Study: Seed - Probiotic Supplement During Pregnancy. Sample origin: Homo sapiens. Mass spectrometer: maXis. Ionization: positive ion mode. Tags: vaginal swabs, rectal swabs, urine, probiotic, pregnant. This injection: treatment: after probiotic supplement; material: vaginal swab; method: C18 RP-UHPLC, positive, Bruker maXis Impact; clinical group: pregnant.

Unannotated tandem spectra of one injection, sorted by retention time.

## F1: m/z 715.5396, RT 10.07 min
# 30-100%
715.5441
# 5-30%
409.2717; 467.3120; 525.3522; 713.5301
# 0-5%
371.2428; 380.2476; 380.7520; 438.2932; 438.7958; 447.3000; 467.8211; 496.3338; 496.8326

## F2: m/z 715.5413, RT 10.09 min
# 30-100%
715.5395
# 5-30%
117.0907; 339.2915; 380.2468; 389.2555; 409.2722; 438.2903; 438.7915; 467.3155; 467.8118; 496.3362; 525.3632; 525.8606; 554.8890

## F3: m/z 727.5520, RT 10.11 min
# 30-100%
725.5032; 725.8392
# 5-30%
164.0070; 184.0744; 563.5469; 589.5654; 683.5074
# 0-5%
337.2773; 564.5475; 590.5699; 684.5109; 724.5549; 727.5477

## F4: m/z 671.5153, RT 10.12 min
# 30-100%
671.5165
# 5-30%
669.5012

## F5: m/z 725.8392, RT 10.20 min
# 30-100%
725.8412
# 5-30%
117.0893; 120.9650; 164.0074; 563.5472; 589.5598; 683.5053; 684.5073
# 0-5%
108.0849; 262.2533; 337.2733; 339.2988; 390.2538; 585.5325

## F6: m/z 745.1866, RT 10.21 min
# 30-100%
745.1863
# 5-30%
184.0721
# 0-5%
117.9583; 603.5316; 742.5123

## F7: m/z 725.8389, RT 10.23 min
# 30-100%
725.8400
# 5-30%
117.0886; 117.9590; 164.0068; 175.1307; 337.2769; 563.5482; 564.5502; 585.5303; 589.5610; 683.5049; 684.5074
# 0-5%
81.0295; 190.8994

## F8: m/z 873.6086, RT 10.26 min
# 30-100%
873.6122
# 0-5%
186.1246

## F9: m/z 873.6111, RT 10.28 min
# 30-100%
873.6124
# 0-5%
115.9627; 190.9010

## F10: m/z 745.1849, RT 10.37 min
# 30-100%
745.1831
# 0-5%
184.0711; 603.5518; 742.5252; 743.4980

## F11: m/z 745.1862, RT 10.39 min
# 30-100%
745.1840
# 0-5%
184.0735; 190.8987; 247.8246; 255.2315; 283.2607; 487.0100

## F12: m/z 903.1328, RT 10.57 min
# 30-100%
903.1343
# 0-5%
901.6190

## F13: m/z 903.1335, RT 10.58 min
# 30-100%
903.1339
# 0-5%
901.6249

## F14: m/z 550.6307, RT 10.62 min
# 30-100%
550.6327
# 0-5%
494.0008; 548.0585

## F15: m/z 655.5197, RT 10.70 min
# 30-100%
655.5153
# 5-30%
117.9562

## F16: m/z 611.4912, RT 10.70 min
# 30-100%
611.4893
# 5-30%
609.3414
# 0-5%
119.9545; 164.9215; 175.1271; 223.0612; 281.0513; 355.0708; 609.4865; 609.7487

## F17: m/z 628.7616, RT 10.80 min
# 30-100%
628.7631
# 0-5%
117.9564; 175.0688; 223.0616; 250.8597; 281.0547; 355.0703; 356.0667; 371.1047; 563.3756

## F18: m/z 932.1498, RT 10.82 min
# 30-100%
932.1547
# 0-5%
115.9616

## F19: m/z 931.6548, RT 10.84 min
# 30-100%
931.6518; 932.1531

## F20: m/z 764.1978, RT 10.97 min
# 30-100%
760.4920; 764.1959
# 5-30%
283.2614; 760.8284; 761.1688; 761.4989
# 0-5%
115.9618; 117.9578; 203.0909; 284.2632; 760.1617; 761.2425; 761.8435; 762.6017

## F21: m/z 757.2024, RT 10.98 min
# 30-100%
283.2607; 284.2678; 389.2469; 438.2893; 438.7906; 467.3091; 467.8113; 496.3315; 505.3318; 525.3560; 525.8535; 554.3751; 754.1738; 754.5150

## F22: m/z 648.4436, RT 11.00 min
# 30-100%
648.4435
# 0-5%
117.9576; 337.1058

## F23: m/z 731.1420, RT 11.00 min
# 30-100%
731.1416
# 5-30%
283.2627
# 0-5%
157.1203; 177.1123; 284.2703; 335.1382; 337.1029; 377.2134; 590.5627; 727.6014

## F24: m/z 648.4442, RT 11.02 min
# 30-100%
648.4450
# 5-30%
337.1093
# 0-5%
115.9625

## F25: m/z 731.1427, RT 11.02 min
# 30-100%
731.1425
# 5-30%
283.2623
# 0-5%
117.0901; 117.9579; 284.2737; 335.2181; 337.2749; 589.5554; 716.4791

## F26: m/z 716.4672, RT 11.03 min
# 30-100%
716.4666
# 5-30%
283.2644
# 0-5%
115.9621; 237.0795; 284.2654

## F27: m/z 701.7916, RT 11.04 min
# 30-100%
701.7899
# 5-30%
283.2639; 563.5377
# 0-5%
85.0992; 117.9575; 251.0413; 284.2695; 299.0600; 355.0671; 357.0678; 365.1402; 564.5433; 648.4403; 687.1176

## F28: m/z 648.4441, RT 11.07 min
# 30-100%
648.4439
# 0-5%
115.9622; 249.0458; 337.1030; 409.2606; 438.2930; 447.2973; 505.3309; 563.3797

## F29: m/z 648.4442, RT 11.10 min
# 30-100%
648.4437
# 0-5%
115.9600; 117.0892; 117.9574; 337.1035; 389.2515; 429.2824; 447.3068; 505.3402

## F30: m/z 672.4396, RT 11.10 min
# 30-100%
672.4388
# 5-30%
283.2617
# 0-5%
117.9580; 284.2684; 648.7808; 670.4202

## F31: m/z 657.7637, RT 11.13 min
# 30-100%
657.7646
# 5-30%
283.2632
# 0-5%
115.9647

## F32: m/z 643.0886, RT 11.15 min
# 30-100%
643.0900
# 5-30%
283.2576; 380.2468; 389.2517; 409.2690; 438.2812; 447.2973; 467.3111; 496.3288
# 0-5%
175.1332; 467.8150; 554.3687; 574.3942; 603.4062

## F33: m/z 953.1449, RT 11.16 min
# 30-100%
953.1392
# 5-30%
283.2607
# 0-5%
175.1315

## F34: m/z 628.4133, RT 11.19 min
# 30-100%
628.4156
# 5-30%
223.0636; 225.0529; 355.0623; 625.0346

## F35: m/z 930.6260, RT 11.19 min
# 30-100%
930.6263
# 5-30%
283.2624
# 0-5%
764.8578; 928.1534

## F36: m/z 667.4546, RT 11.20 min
# 30-100%
667.4556
# 5-30%
311.2947

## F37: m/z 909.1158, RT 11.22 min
# 30-100%
909.1167
# 0-5%
283.2644; 284.2697; 764.8596

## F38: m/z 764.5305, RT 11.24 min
# 30-100%
764.1960; 764.5312; 764.8654
# 0-5%
763.5135; 763.8811; 764.0215; 764.3851; 764.6530; 764.9995

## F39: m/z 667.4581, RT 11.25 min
# 30-100%
667.4580
# 0-5%
664.4282

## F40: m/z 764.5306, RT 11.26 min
# 30-100%
764.5300
# 0-5%
351.2228; 467.3065; 496.3314

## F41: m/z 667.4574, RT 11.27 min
# 30-100%
667.4555
# 0-5%
311.2951

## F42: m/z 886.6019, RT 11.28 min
# 30-100%
886.6008
# 0-5%
283.2643

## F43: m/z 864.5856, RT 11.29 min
# 30-100%
864.5853
# 5-30%
860.9352; 861.2604; 861.6015
# 0-5%
283.2635; 764.5549; 861.9396; 862.2755

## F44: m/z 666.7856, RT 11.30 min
# 30-100%
663.4594; 663.5283; 666.7879
# 5-30%
117.9564; 321.2021; 664.5226

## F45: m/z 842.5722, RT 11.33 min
# 30-100%
842.5705
# 0-5%
129.9909; 222.0277; 283.2652; 667.7883; 764.5191; 764.8533

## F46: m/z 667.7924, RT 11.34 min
# 30-100%
667.7931
# 0-5%
129.9867; 665.5439

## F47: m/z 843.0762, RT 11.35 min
# 30-100%
843.0731
# 5-30%
283.2604; 667.7889; 764.8579

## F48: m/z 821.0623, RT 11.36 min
# 30-100%
821.0597
# 5-30%
764.1997; 764.5362; 764.8617
# 0-5%
765.2016; 765.5389; 818.5778

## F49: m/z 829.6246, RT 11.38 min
# 30-100%
829.6226
# 0-5%
140.0647; 184.8852; 283.2611; 764.5317; 798.5377; 799.0448; 799.5483

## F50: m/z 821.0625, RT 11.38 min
# 30-100%
821.0602
# 5-30%
764.1910; 764.5315; 764.8633; 765.2009
# 0-5%
129.9859; 226.9474

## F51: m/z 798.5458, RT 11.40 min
# 30-100%
798.5457
# 0-5%
283.2649; 667.4606

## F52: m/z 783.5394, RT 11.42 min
# 30-100%
764.1953; 764.5322; 764.8647; 783.5430
# 5-30%
283.2620; 667.4575; 765.2075; 781.1863

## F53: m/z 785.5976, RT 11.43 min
# 30-100%
785.5984
# 5-30%
764.1953; 764.5338; 783.2057; 783.5457; 783.8798
# 0-5%
64.9771; 158.9609; 668.1261; 701.4475; 764.8651; 765.2023; 782.1923; 782.8673

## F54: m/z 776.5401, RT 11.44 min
# 30-100%
776.5320
# 5-30%
283.2594; 774.5218
# 0-5%
667.7983; 773.5242; 773.8592; 774.1870

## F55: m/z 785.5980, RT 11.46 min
# 30-100%
785.5950
# 5-30%
764.2083; 764.5353; 765.1981; 782.8694; 783.2103; 783.5420; 783.8812
# 0-5%
124.0845; 125.0809; 754.5287; 755.0347; 755.5320; 764.8613

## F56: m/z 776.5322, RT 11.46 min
# 30-100%
776.5337
# 5-30%
773.5260; 773.8603; 774.1978
# 0-5%
225.0490; 667.7968

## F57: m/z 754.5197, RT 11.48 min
# 30-100%
754.5189
# 5-30%
438.7898; 467.3093; 496.3307
# 0-5%
80.9453; 117.0884; 216.9225; 283.2607; 380.2465; 409.7665; 438.2837; 447.3028; 525.3546; 685.4338

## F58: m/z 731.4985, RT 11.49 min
# 30-100%
687.4482
# 5-30%
69.0401; 129.9845; 226.9504; 589.5674; 686.4441; 688.4474; 689.4442; 729.5039

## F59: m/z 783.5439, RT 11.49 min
# 30-100%
783.5422
# 5-30%
667.4566; 754.5215; 755.0201; 764.1966; 764.5331; 764.8558; 781.2070
# 0-5%
226.9518; 765.2151

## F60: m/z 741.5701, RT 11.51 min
# 30-100%
741.5701
# 0-5%
226.9492; 686.8056; 687.4717

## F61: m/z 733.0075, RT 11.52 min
# 30-100%
733.0057
# 0-5%
226.9496

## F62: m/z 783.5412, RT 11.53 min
# 30-100%
783.5428
# 5-30%
754.5165; 764.1972; 764.5367; 764.8589; 781.1949
# 0-5%
226.9465; 409.2777; 765.1963; 765.5197

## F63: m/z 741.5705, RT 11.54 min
# 30-100%
741.5684
# 0-5%
216.9193; 218.9182; 226.9467; 686.8080; 687.4601; 710.4940

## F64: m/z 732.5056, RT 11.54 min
# 30-100%
732.5044
# 5-30%
226.9514
# 0-5%
216.9236; 283.2607; 337.1034; 362.9256; 730.4786; 730.8188

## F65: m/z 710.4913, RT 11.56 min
# 30-100%
710.4909
# 5-30%
708.1721
# 0-5%
129.9893; 158.9629; 200.9521; 226.9492; 243.9390; 283.2623; 686.8057; 687.1354; 687.4734; 707.1747

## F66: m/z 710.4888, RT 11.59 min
# 30-100%
710.4908
# 5-30%
200.9512; 686.8074; 687.1403; 687.4775; 687.8167; 707.1773; 708.1744
# 0-5%
216.9197; 226.9507; 304.9795; 365.1336; 686.1329

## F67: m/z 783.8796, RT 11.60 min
# 30-100%
783.8754
# 5-30%
764.5336
# 0-5%
80.9462; 158.9611; 226.9507; 764.1923; 764.8640; 765.5334; 781.1993; 782.1921

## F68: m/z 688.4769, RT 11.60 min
# 30-100%
686.8052; 688.4766
# 5-30%
685.4369; 686.1315; 686.4579
# 0-5%
226.9507

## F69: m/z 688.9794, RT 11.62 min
# 30-100%
686.8041; 687.1398; 687.4744; 688.9780
# 5-30%
686.4557
# 0-5%
685.4374

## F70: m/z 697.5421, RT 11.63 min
# 30-100%
697.5398
# 5-30%
226.9501
# 0-5%
90.9720; 666.9639; 694.4713

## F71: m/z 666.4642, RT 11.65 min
# 30-100%
666.4644
# 5-30%
226.9485
# 0-5%
132.9847; 134.9998; 158.9625; 216.9188; 283.2678; 311.2938; 663.4640

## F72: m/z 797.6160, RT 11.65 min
# 30-100%
797.6168
# 0-5%
90.9770; 129.9850; 216.9201; 226.9537; 255.9368

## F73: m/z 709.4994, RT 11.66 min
# 30-100%
641.5170; 642.5188; 686.8043; 687.1371
# 5-30%
129.9857; 643.5267; 687.4726; 687.8036; 688.1520; 707.1765
# 0-5%
90.9715; 226.9553; 365.1358; 686.1204

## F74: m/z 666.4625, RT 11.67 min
# 30-100%
666.4639
# 5-30%
226.9489
# 0-5%
90.9776; 135.0000; 140.0665; 158.9617; 265.9641; 311.2959; 651.9457; 663.4711; 664.4600

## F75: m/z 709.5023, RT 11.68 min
# 30-100%
641.5163; 642.5161; 687.1381; 687.4740
# 5-30%
129.9816; 643.5178; 686.8026; 687.8011; 707.1783
# 0-5%
688.1362; 694.6748; 706.1342; 706.4957; 707.4813

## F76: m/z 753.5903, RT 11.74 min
# 30-100%
753.5892
# 5-30%
711.1293
# 0-5%
158.9621; 216.9222; 226.9484; 438.2924; 622.4283; 687.4666; 710.7958; 711.4683; 711.8015; 725.4772; 726.1434; 750.5009

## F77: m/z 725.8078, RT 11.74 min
# 30-100%
725.8101
# 5-30%
685.4433
# 0-5%
216.9206; 226.9536; 283.2634; 284.2625; 311.2900; 622.4248; 686.4398; 687.4462; 710.8141

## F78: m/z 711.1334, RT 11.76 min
# 30-100%
711.1353
# 5-30%
641.5142; 686.8063; 687.1391; 687.4754
# 0-5%
226.9509; 283.2635; 311.2930; 642.5175; 687.8071; 688.1379; 708.1725; 709.1677; 709.5575

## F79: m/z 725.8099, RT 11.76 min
# 30-100%
725.8093
# 5-30%
685.4426
# 0-5%
216.9187; 226.9512; 622.4388; 622.9376; 681.4561; 682.1226; 686.4479; 687.4567; 706.1418; 710.8074; 711.1400; 723.4641

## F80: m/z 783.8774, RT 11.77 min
# 30-100%
783.8760
# 0-5%
696.1254; 696.4554; 710.7969; 725.4846; 725.8163; 726.1439; 740.1508; 740.4803; 740.8124; 764.1812; 764.5353; 780.6104; 781.6050

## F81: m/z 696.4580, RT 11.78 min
# 30-100%
696.4570
# 0-5%
158.9624; 226.9469; 283.2601; 311.2951; 641.5058; 681.4425; 694.3413

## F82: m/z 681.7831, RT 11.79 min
# 30-100%
681.7813
# 0-5%
117.0911; 226.9491; 283.2604; 311.2876; 380.7473; 381.2533; 389.2569; 409.2645; 438.2911; 467.3086; 496.3334; 505.3357; 525.3514

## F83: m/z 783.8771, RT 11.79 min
# 30-100%
783.8770
# 0-5%
226.9515; 681.7870; 696.1307; 696.4641; 696.7917; 711.1387; 711.4606; 725.4730; 725.8043; 726.4794; 740.1450; 740.4795; 780.6021

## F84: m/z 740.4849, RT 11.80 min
# 30-100%
740.4851
# 5-30%
158.9619; 226.9524; 687.1406; 687.4814; 696.1293; 696.4612; 696.7954
# 0-5%
681.7765; 682.1194; 682.4516; 686.7944; 687.8055; 711.1423

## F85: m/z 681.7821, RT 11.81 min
# 30-100%
681.7827
# 0-5%
90.9755; 216.9196; 283.2606; 311.2927; 365.1393; 380.2499; 380.7457; 389.2527; 409.2679; 438.2843; 447.2889; 467.3090; 496.3365

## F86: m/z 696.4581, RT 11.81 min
# 30-100%
696.4580
# 0-5%
129.9861; 135.0023; 158.9637; 226.9490; 233.0755; 283.2635; 311.3013; 354.8979

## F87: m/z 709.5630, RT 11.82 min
# 30-100%
709.5627
# 5-30%
686.7991; 687.1357; 687.4747; 706.1476; 706.4844; 706.8195
# 0-5%
158.9633; 666.7761; 667.0941; 687.8052; 688.1464; 707.1581; 707.4873

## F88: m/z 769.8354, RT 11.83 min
# 30-100%
769.8357
# 5-30%
226.9489; 681.7870; 711.1423; 711.4650; 725.4827; 725.8105; 726.1480
# 0-5%
135.0007; 265.9694; 666.7775

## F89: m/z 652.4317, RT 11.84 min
# 30-100%
652.4288
# 0-5%
90.9736; 129.9844; 158.9587; 226.9490; 264.2626; 283.2599; 337.1040

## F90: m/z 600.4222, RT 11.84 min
# 30-100%
600.4232
# 5-30%
90.9742; 129.9843; 135.0002; 158.9638; 226.9505

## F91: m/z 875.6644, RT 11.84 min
# 30-100%
875.6633
# 0-5%
158.9616; 226.9472; 740.4921; 784.2052
